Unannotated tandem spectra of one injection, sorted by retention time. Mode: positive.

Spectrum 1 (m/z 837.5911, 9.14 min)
LARGE (above 15% of base peak):
837.593
SMALL (below 15%):
835.533 / 835.439 / 834.551 / 574.533 / 348.292 / 283.021 / 227.127 / 223.096 / 184.074

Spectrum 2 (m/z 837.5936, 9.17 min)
LARGE (above 15% of base peak):
837.590
SMALL (below 15%):
835.533 / 834.560 / 575.513 / 574.513 / 523.368 / 348.284 / 337.254 / 283.015 / 253.138 / 184.073 / 121.065

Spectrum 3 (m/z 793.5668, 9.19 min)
LARGE (above 15% of base peak):
793.567 / 791.537
SMALL (below 15%):
791.485 / 790.578 / 790.494 / 789.553 / 523.341 / 367.210 / 184.073 / 169.088 / 169.042

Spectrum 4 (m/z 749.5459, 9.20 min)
LARGE (above 15% of base peak):
749.541 / 747.503 / 357.278
SMALL (below 15%):
747.472 / 746.484 / 545.338 / 358.285 / 275.126

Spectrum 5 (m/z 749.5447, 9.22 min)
LARGE (above 15% of base peak):
749.539 / 747.505 / 357.278
SMALL (below 15%):
746.481 / 358.280 / 339.275 / 109.104 / 95.086

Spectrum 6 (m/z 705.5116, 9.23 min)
LARGE (above 15% of base peak):
705.514 / 703.470 / 184.073
SMALL (below 15%):
703.578 / 703.393 / 702.472 / 379.220 / 267.174 / 249.110

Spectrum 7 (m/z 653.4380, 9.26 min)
LARGE (above 15% of base peak):
653.443 / 651.428 / 650.439
SMALL (below 15%):
651.333 / 609.462 / 535.366 / 466.344 / 465.333 / 311.296 / 297.280 / 211.094 / 197.075 / 181.085 / 135.080

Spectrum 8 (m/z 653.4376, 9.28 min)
LARGE (above 15% of base peak):
653.438 / 651.443 / 650.439
SMALL (below 15%):
609.446 / 466.339 / 465.326 / 247.130 / 211.095 / 207.099 / 184.890 / 140.903 / 133.105 / 123.043

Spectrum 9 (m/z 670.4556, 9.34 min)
LARGE (above 15% of base peak):
670.455
SMALL (below 15%):
668.445 / 667.445 / 401.229 / 313.295 / 312.299 / 311.293 / 283.268 / 151.112

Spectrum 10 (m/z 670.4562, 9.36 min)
LARGE (above 15% of base peak):
670.455 / 311.295
SMALL (below 15%):
668.446 / 667.649 / 667.444 / 475.314 / 312.297 / 217.050 / 125.095

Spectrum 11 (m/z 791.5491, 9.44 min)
LARGE (above 15% of base peak):
791.553 / 184.072
SMALL (below 15%):
789.559 / 789.515 / 789.476 / 788.898 / 788.486 / 447.337 / 361.243 / 295.154 / 195.100

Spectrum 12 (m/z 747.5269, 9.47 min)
LARGE (above 15% of base peak):
747.525
SMALL (below 15%):
745.515 / 745.169 / 744.848 / 744.462 / 449.288 / 445.193 / 418.200 / 267.121 / 226.959 / 200.945 / 161.132

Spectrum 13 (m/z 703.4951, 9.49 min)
LARGE (above 15% of base peak):
703.499 / 701.495 / 700.476 / 184.073
SMALL (below 15%):
701.444 / 700.990 / 699.972 / 401.229 / 387.250 / 306.276 / 219.136 / 179.069 / 128.954 / 123.044

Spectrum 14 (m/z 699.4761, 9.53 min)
LARGE (above 15% of base peak):
699.479
SMALL (below 15%):
697.461 / 696.650 / 696.490 / 402.241 / 401.237 / 399.209 / 387.249 / 311.296 / 184.074 / 137.057 / 123.042

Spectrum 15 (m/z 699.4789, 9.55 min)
LARGE (above 15% of base peak):
699.478
SMALL (below 15%):
697.462 / 697.346 / 696.435 / 664.448 / 401.227 / 312.301 / 253.134 / 184.071 / 181.082 / 125.096 / 123.041

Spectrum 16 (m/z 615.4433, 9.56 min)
LARGE (above 15% of base peak):
615.443 / 329.242
SMALL (below 15%):
613.420 / 612.397 / 426.347 / 425.344 / 388.247 / 337.237 / 321.243 / 317.169 / 315.159 / 291.158 / 197.080 / 123.041

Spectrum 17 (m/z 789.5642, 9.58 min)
LARGE (above 15% of base peak):
789.567
SMALL (below 15%):
787.503 / 786.525 / 745.491 / 415.278 / 301.204 / 184.072 / 165.089

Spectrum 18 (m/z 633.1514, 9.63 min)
LARGE (above 15% of base peak):
633.151
SMALL (below 15%):
631.429 / 630.428 / 573.383 / 357.070 / 355.067 / 329.155 / 285.010 / 225.055 / 223.062 / 181.083 / 137.132 / 137.056 / 125.097

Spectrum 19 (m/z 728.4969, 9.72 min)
LARGE (above 15% of base peak):
728.498
SMALL (below 15%):
726.458 / 725.834 / 725.465 / 685.426 / 401.231 / 184.887

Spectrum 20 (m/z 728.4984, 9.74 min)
LARGE (above 15% of base peak):
728.499
SMALL (below 15%):
726.505 / 726.171 / 725.505 / 686.447 / 685.439 / 587.556 / 175.131

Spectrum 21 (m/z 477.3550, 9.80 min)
LARGE (above 15% of base peak):
477.354
SMALL (below 15%):
475.346 / 242.850 / 184.889

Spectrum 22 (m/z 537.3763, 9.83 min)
LARGE (above 15% of base peak):
537.376 / 496.306 / 495.300
SMALL (below 15%):
535.361 / 534.381 / 497.308 / 299.306 / 283.286 / 282.279 / 256.265 / 242.848 / 225.111 / 209.115 / 184.888

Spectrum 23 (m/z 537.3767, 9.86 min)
LARGE (above 15% of base peak):
537.377 / 496.304 / 495.301
SMALL (below 15%):
535.396 / 535.329 / 534.386 / 497.307 / 284.813 / 283.282 / 282.281 / 242.847 / 225.108 / 193.082 / 184.887

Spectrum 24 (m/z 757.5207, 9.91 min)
LARGE (above 15% of base peak):
757.521
SMALL (below 15%):
755.480 / 486.263 / 425.350

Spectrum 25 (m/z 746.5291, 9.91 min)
LARGE (above 15% of base peak):
744.842 / 744.491 / 743.527 / 447.289
SMALL (below 15%):
743.477 / 680.450 / 664.046 / 563.374 / 504.667 / 411.370 / 371.239 / 223.093 / 117.091

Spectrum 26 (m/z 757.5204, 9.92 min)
LARGE (above 15% of base peak):
757.522
SMALL (below 15%):
755.473 / 754.502 / 195.117 / 184.072 / 137.056 / 82.947

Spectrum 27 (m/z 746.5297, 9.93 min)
LARGE (above 15% of base peak):
746.532 / 744.847 / 744.519 / 743.519 / 389.254
SMALL (below 15%):
621.420 / 563.377 / 307.181 / 233.174 / 175.131 / 117.094

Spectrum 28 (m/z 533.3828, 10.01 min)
LARGE (above 15% of base peak):
533.383
SMALL (below 15%):
531.378 / 415.276 / 282.278 / 242.844 / 191.035 / 184.892

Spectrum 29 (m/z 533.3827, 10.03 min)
LARGE (above 15% of base peak):
533.383
SMALL (below 15%):
531.438 / 531.384 / 282.281 / 249.107 / 223.094 / 184.888 / 139.036 / 123.041 / 80.949

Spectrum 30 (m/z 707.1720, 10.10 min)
LARGE (above 15% of base peak):
707.168
SMALL (below 15%):
705.492 / 704.523 / 704.469 / 361.026 / 357.070 / 356.060 / 355.069 / 299.056 / 284.813 / 281.045 / 223.060 / 184.073 / 140.070

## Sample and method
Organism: Homo sapiens
Mass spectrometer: maXis
Preparation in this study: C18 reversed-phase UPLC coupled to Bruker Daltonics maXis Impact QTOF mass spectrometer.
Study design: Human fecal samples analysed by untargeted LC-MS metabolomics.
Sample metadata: method: C18 reversed-phase UPLC, Bruker maXis Impact QTOF; material: feces
Project: ONR - Human- QTOF
Tags: human, fecal
